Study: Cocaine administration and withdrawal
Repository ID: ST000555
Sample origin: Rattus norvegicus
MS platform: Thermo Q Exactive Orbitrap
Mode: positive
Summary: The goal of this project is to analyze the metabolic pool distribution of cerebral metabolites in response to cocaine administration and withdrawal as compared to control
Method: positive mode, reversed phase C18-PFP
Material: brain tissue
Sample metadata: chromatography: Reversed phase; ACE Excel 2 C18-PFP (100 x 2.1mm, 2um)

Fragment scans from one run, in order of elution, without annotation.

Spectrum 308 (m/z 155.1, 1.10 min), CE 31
107.1 8
108.1 29
109.1 25
136.1 7
137.1 100
138.1 85

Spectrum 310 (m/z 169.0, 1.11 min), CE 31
126.1 5
141.0 100
142.1 5
151.1 16
152.0 27
153.1 2
169.1 2

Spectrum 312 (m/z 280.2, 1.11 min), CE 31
262.1 100

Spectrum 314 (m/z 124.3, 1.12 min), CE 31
57.1 2
66.9 3
69.1 1
80.1 1
81.2 19
82.2 4
95.2 6
96.3 5
97.2 7
105.2 2
106.0 1
107.2 4
124.1 100

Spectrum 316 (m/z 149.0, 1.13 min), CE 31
104.1 32
130.2 3
131.0 27
133.0 100

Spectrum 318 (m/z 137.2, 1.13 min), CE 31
65.1 11
73.1 6
78.1 1
81.0 9
89.2 1
90.1 3
93.1 3
94.1 2
95.0 6
100.2 2
109.0 2
110.2 4
119.0 59
121.1 2
137.1 100

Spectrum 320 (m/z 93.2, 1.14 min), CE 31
57.1 11
75.1 100

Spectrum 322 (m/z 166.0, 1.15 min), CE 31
131.1 3
148.9 100

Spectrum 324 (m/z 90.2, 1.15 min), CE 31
60.3 6
61.8 68
72.2 100

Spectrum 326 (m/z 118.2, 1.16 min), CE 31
72.1 100

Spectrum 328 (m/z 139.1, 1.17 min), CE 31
69.2 3
81.2 6
83.1 12
93.1 5
95.1 15
96.2 3
97.1 4
110.2 8
111.1 14
121.1 100
122.2 4
139.2 2

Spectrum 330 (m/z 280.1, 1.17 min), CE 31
262.1 100
